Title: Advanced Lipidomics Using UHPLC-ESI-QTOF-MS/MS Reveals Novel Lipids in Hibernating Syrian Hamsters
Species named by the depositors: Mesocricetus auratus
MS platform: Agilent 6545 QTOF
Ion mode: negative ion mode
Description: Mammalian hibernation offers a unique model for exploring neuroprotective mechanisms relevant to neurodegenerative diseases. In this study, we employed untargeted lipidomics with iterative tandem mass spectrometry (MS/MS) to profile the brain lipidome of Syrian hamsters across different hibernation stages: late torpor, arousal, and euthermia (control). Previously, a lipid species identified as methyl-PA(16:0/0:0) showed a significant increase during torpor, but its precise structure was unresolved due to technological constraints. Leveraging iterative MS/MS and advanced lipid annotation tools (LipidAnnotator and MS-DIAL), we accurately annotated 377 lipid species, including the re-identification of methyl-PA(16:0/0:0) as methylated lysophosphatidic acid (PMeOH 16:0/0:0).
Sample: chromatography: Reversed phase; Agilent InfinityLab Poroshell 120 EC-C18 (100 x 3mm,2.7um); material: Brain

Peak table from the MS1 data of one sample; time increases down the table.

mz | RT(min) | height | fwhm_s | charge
685.480 | 6.89 | 5.7e3 | 7 | 1
83.025 | 6.93 | 4.7e3 | 170 | -
835.533 | 6.95 | 9.3e3 | 8 | 1
808.561 | 7.06 | 1.7e4 | 6 | 1
568.494 | 7.10 | 6.0e3 | 8 | 1
367.357 | 7.17 | 1.8e4 | 6 | -
761.581 | 7.17 | 1.2e4 | 8 | -
368.361 | 7.18 | 4.8e3 | 6 | 1
762.584 | 7.22 | 5.4e3 | 9 | -
479.323 | 7.24 | 1.8e4 | 10 | -
465.307 | 7.24 | 6.4e3 | 10 | 1
885.551 | 7.26 | 1.3e5 | 5 | 1
277.184 | 7.26 | 8.8e3 | 9 | 1
311.168 | 7.26 | 7.7e3 | 8 | 1
291.199 | 7.26 | 6.2e3 | 9 | -
747.518 | 7.27 | 7.0e4 | 5 | 1
453.352 | 7.27 | 4.9e3 | 5 | 1
596.471 | 7.27 | 1.0e4 | 5 | 1
152.992 | 7.27 | 8.5e3 | 7 | -
85.008 | 7.27 | 6.2e3 | 6 | -
820.560 | 7.27 | 6.0e3 | 4 | 1
764.544 | 7.27 | 5.9e3 | 6 | 1
305.215 | 7.27 | 5.7e3 | 9 | -
325.183 | 7.28 | 8.5e3 | 8 | 1
339.199 | 7.28 | 6.0e3 | 8 | 1
122.969 | 7.28 | 3.2e4 | 7 | -
118.924 | 7.28 | 1.5e4 | 9 | -
480.325 | 7.28 | 6.6e3 | 10 | -
151.995 | 7.28 | 4.5e3 | 7 | -
835.532 | 7.29 | 2.3e4 | 8 | 1
834.529 | 7.31 | 4.2e4 | 9 | -
938.513 | 7.31 | 6.6e3 | 8 | 1
579.393 | 7.31 | 4.4e3 | 13 | 1
856.510 | 7.32 | 1.1e4 | 10 | 1
761.516 | 7.34 | 4.7e3 | 16 | -
760.513 | 7.36 | 1.1e4 | 15 | -
594.510 | 7.40 | 3.8e4 | 6 | 1
787.596 | 7.50 | 4.2e3 | 8 | -
790.560 | 7.53 | 2.3e4 | 8 | 1
872.563 | 7.53 | 5.2e3 | 10 | -
784.549 | 7.59 | 4.9e3 | 8 | -
786.528 | 7.62 | 7.7e3 | 15 | -
844.510 | 7.63 | 4.0e3 | 7 | 1
762.508 | 7.63 | 2.4e4 | 7 | 1
850.572 | 7.73 | 2.5e4 | 6 | 1
840.575 | 7.74 | 5.1e3 | 7 | 1
661.481 | 7.76 | 1.1e4 | 6 | 1
876.587 | 7.80 | 1.6e4 | 6 | -
877.590 | 7.82 | 7.8e3 | 7 | -
761.512 | 7.89 | 1.4e4 | 7 | 1
816.575 | 7.95 | 6.3e3 | 9 | -
769.499 | 7.97 | 8.7e3 | 8 | 1
738.507 | 7.98 | 9.8e3 | 7 | 1
687.498 | 7.98 | 2.7e5 | 7 | 1
795.528 | 8.00 | 5.7e3 | 7 | 1
834.577 | 8.07 | 2.7e4 | 7 | 1
876.587 | 8.08 | 4.4e3 | 8 | 1
860.592 | 8.15 | 1.2e4 | 7 | 1
902.602 | 8.15 | 6.1e3 | 7 | -
713.512 | 8.18 | 2.1e4 | 9 | 1
821.544 | 8.23 | 7.2e3 | 9 | 1
737.512 | 8.24 | 1.5e4 | 7 | 1
701.513 | 8.34 | 4.5e4 | 7 | 1
852.587 | 8.35 | 6.5e3 | 7 | 1
703.518 | 8.35 | 4.1e3 | 7 | -
473.400 | 8.43 | 6.7e4 | 10 | 1
746.512 | 8.49 | 6.2e3 | 8 | -
886.608 | 8.50 | 1.2e4 | 8 | -
887.610 | 8.52 | 6.0e3 | 8 | -
727.528 | 8.58 | 4.2e3 | 10 | -
863.565 | 8.63 | 9.3e3 | 9 | 1
890.602 | 8.66 | 4.2e3 | 8 | 1
940.000 | 8.69 | 1.1e4 | 98 | -
836.592 | 8.75 | 1.3e4 | 8 | 1
828.599 | 8.75 | 7.1e3 | 6 | -
802.604 | 8.75 | 1.3e4 | 8 | -
742.584 | 8.76 | 5.7e4 | 8 | 1
805.579 | 8.76 | 1.8e4 | 6 | 1
778.560 | 8.76 | 1.3e4 | 7 | 1
856.576 | 8.76 | 4.3e3 | 6 | 1
803.607 | 8.77 | 5.9e3 | 8 | -
744.590 | 8.78 | 5.5e3 | 7 | -
884.607 | 8.78 | 4.3e3 | 9 | -
862.607 | 8.82 | 4.6e3 | 8 | 1
597.529 | 8.92 | 5.3e4 | 9 | 1
572.481 | 8.92 | 1.5e4 | 8 | -
599.500 | 8.93 | 3.4e4 | 8 | 1
536.504 | 8.94 | 9.5e3 | 9 | 1
573.484 | 8.94 | 5.2e3 | 8 | -
574.480 | 8.94 | 4.6e3 | 8 | -
596.526 | 8.94 | 1.6e5 | 9 | -
651.500 | 8.94 | 4.7e3 | 8 | -
85.008 | 8.94 | 4.4e3 | 10 | -
650.497 | 8.95 | 1.1e4 | 8 | -
622.520 | 8.96 | 7.7e3 | 9 | -
953.618 | 9.00 | 7.4e3 | 6 | 1
871.615 | 9.01 | 1.6e4 | 7 | 1
789.613 | 9.02 | 1.1e5 | 8 | -
791.618 | 9.02 | 1.0e4 | 8 | -
790.616 | 9.03 | 4.5e4 | 8 | -
